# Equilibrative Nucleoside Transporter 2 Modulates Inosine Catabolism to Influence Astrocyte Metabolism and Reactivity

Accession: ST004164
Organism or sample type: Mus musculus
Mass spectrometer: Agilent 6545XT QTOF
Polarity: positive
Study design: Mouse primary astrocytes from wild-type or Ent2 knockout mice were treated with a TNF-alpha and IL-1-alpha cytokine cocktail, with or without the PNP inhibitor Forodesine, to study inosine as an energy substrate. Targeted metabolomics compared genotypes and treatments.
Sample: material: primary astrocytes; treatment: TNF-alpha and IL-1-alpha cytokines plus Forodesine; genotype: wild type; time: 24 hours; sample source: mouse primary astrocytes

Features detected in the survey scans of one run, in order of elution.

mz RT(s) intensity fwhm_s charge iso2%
247.002 6 3.5e2 6 - -
82.065 11 3.1e2 4 - -
153.138 11 3.0e2 19 - -
78.956 12 2.2e2 3 - -
183.102 12 3.0e2 4 - -
122.096 12 2.8e2 5 - -
70.065 13 3.7e2 8 - -
288.289 13 3.4e2 20 - -
274.910 15 2.9e2 6 - -
84.996 16 3.3e2 4 - -
195.137 17 2.4e2 3 - -
74.096 17 4.0e2 41 - -
421.327 20 3.0e2 5 - -
70.065 21 3.2e2 4 - -
180.978 22 3.3e2 6 - -
109.101 22 3.1e2 3 - -
122.096 23 3.7e2 4 - -
139.094 25 2.5e2 5 - -
393.285 27 2.5e2 3 - -
143.117 28 2.9e2 3 - -
117.110 29 4.0e2 20 - -
266.865 30 3.2e2 14 - -
70.065 31 4.4e2 16 - -
119.087 32 3.1e2 6 - -
290.882 32 3.5e2 9 - -
153.138 33 3.2e2 7 - -
391.283 33 2.9e2 8 - -
247.003 34 3.6e2 35 - -
393.285 34 2.8e2 7 - -
180.978 34 3.2e2 23 - -
288.288 35 3.0e2 3 - -
139.095 36 2.9e2 12 - -
153.138 37 2.9e2 3 - -
112.076 37 2.6e2 4 - -
288.288 39 3.3e2 4 - -
126.021 42 3.8e2 12 - -
137.097 42 3.7e2 4 - -
153.138 43 3.4e2 6 - -
112.095 43 3.7e2 41 - -
391.283 43 3.5e2 10 - -
124.076 45 3.9e2 8 - -
77.038 46 5.3e2 21 - -
290.883 46 3.5e2 8 - -
139.095 47 2.7e2 2 - -
139.075 48 3.6e2 15 - -
659.285 48 1.3e3 2 - -
675.259 48 1.1e3 2 - -
396.394 48 9.2e2 2 - -
124.086 48 4.1e2 21 - -
97.065 49 9.4e2 16 - -
117.110 49 4.8e2 5 - -
752.402 49 4.2e2 2 - -
485.288 49 1.3e3 2 - -
628.192 49 1.1e3 3 1 33
313.273 49 1.1e3 2 - -
228.195 49 1.0e3 2 - -
167.054 49 1.0e3 2 - -
686.356 49 9.9e2 2 - -
149.045 49 9.4e2 2 - -
95.086 49 9.1e2 3 - -
281.050 49 9.1e2 2 - -
207.031 49 8.6e2 3 - -
226.180 49 8.2e2 2 - -
445.118 49 8.0e2 3 1 -
389.111 49 7.6e2 2 - -
480.156 49 7.1e2 2 - -
209.153 49 6.4e2 2 - -
109.101 49 5.2e2 3 - -
93.070 49 5.0e2 38 - -
153.091 49 4.3e2 2 - -
702.210 49 3.9e2 2 - -
107.086 50 6.7e2 3 - -
355.284 50 5.6e2 2 - -
224.063 50 5.0e2 2 - -
355.069 50 4.8e2 2 - -
91.054 50 1.1e3 3 - -
489.958 50 7.5e2 9 - -
295.116 50 4.6e2 3 - -
397.200 50 4.0e2 2 - -
485.963 51 1.3e3 9 - -
719.928 51 1.0e3 9 - -
604.943 51 8.2e2 9 - -
838.907 51 7.9e2 9 - -
957.887 51 7.7e2 8 - -
372.976 51 7.6e2 9 - -
1074.870 51 7.5e2 8 - -
725.920 51 6.0e2 9 - -
602.946 51 5.3e2 9 - -
606.940 51 5.2e2 9 - -
316.320 51 4.4e2 3 - -
532.382 51 4.4e2 2 - -
842.902 51 4.2e2 7 - -
955.890 51 7.2e2 8 - -
1076.866 51 5.4e2 8 - -
142.122 51 3.5e2 5 - -
387.192 52 7.9e2 3 - -
959.883 52 4.8e2 10 - -
1078.863 52 2.9e2 3 - -
840.905 53 6.9e2 9 - -
1072.871 54 5.5e2 8 - -
953.892 54 2.7e2 3 - -
836.910 55 3.0e2 6 - -
314.216 55 5.8e2 5 - -
608.383 55 5.2e2 2 - -
284.205 55 4.6e2 2 - -
59.049 56 1.1e3 7 - -
520.330 56 1.1e3 2 - -
273.166 56 1.1e3 2 - -
251.999 56 1.1e3 10 - -
218.211 56 7.3e2 2 - -
564.357 56 7.3e2 2 - -
245.136 56 6.7e2 2 - -
402.269 56 6.7e2 2 - -
253.996 56 6.5e2 10 - -
103.075 56 6.1e2 3 - -
319.172 56 5.4e2 2 - -
289.162 56 4.7e2 2 - -
226.179 56 2.9e2 7 - -
437.234 56 5.1e2 2 - -
122.096 56 3.3e2 10 - -
393.208 57 1.1e3 3 - -
101.008 57 9.6e2 5 - -
371.225 57 6.3e2 4 - -
143.018 57 9.7e2 4 - -
163.959 57 5.0e2 8 - -
125.025 57 4.4e2 4 - -
83.998 57 4.4e2 4 - -
275.146 57 4.3e2 3 - -
84.996 58 4.2e2 4 - -
165.956 58 3.8e2 3 - -
179.937 58 3.4e2 4 - -
158.996 59 5.7e2 4 - -
255.003 59 4.2e2 7 - -
138.910 59 3.9e2 6 - -
141.110 59 1.0e3 4 - -
146.165 59 8.8e2 5 - -
152.070 59 4.9e2 16 - -
144.016 59 3.6e2 3 - -
134.063 59 3.1e2 3 - -
109.075 59 3.0e2 3 - -
724.883 59 2.5e2 3 - -
104.106 60 6.4e2 13 - -
158.165 60 5.0e2 15 - -
72.080 60 4.0e2 10 - -
89.107 60 2.9e2 2 - -
194.117 60 1.2e3 13 - -
473.263 60 8.6e2 12 - -
99.972 60 4.6e2 4 - -
165.054 60 3.2e2 3 - -
227.223 61 1.1e3 14 - -
203.222 61 8.6e2 7 - -
105.953 61 4.1e2 18 - -
175.151 61 3.5e2 8 - -
129.138 62 6.9e2 7 - -
112.112 62 3.6e2 2 - -
101.060 62 2.6e2 2 - -
840.904 62 3.2e2 5 - -
377.262 64 3.4e2 5 - -
165.054 64 2.6e2 2 - -
159.081 65 2.7e2 3 - -
256.175 66 3.9e2 9 - -
85.910 66 3.3e2 7 - -
346.014 67 8.0e2 10 - -
222.112 67 3.9e2 14 - -
253.164 67 2.6e2 4 - -
139.087 67 7.8e2 16 - -
386.083 67 5.0e2 7 - -
492.915 67 4.9e2 18 - -
109.075 67 3.0e2 8 - -
115.056 69 3.9e2 8 - -
490.919 69 3.1e2 8 - -
136.062 69 1.4e3 7 - -
227.175 69 1.1e3 8 - -
157.096 69 1.1e3 6 - -
196.125 69 4.3e2 9 - -
143.081 69 3.2e2 6 - -
399.346 70 5.2e2 10 - -
223.976 70 4.0e2 13 - -
255.181 70 3.4e2 6 - -
84.045 71 2.6e2 4 - -
427.376 71 5.2e2 25 - -
115.076 72 9.0e2 7 - -
228.195 72 5.2e2 19 - -
127.075 72 5.1e2 24 - -
127.112 72 3.4e2 3 - -
425.362 72 3.2e2 8 - -
281.136 72 3.1e2 3 - -
251.981 72 3.0e2 5 - -
99.044 72 1.0e3 23 - -
151.111 72 3.9e2 3 - -
255.193 72 3.7e2 6 - -
373.936 73 5.6e2 20 - -
155.107 73 4.6e2 6 - -
239.127 73 3.7e2 5 - -
375.934 73 6.9e2 11 - -
726.880 73 6.6e2 20 - -
155.070 73 4.7e2 21 - -
389.911 73 4.2e2 5 - -
166.060 73 4.1e2 8 - -
193.121 73 4.0e2 6 - -
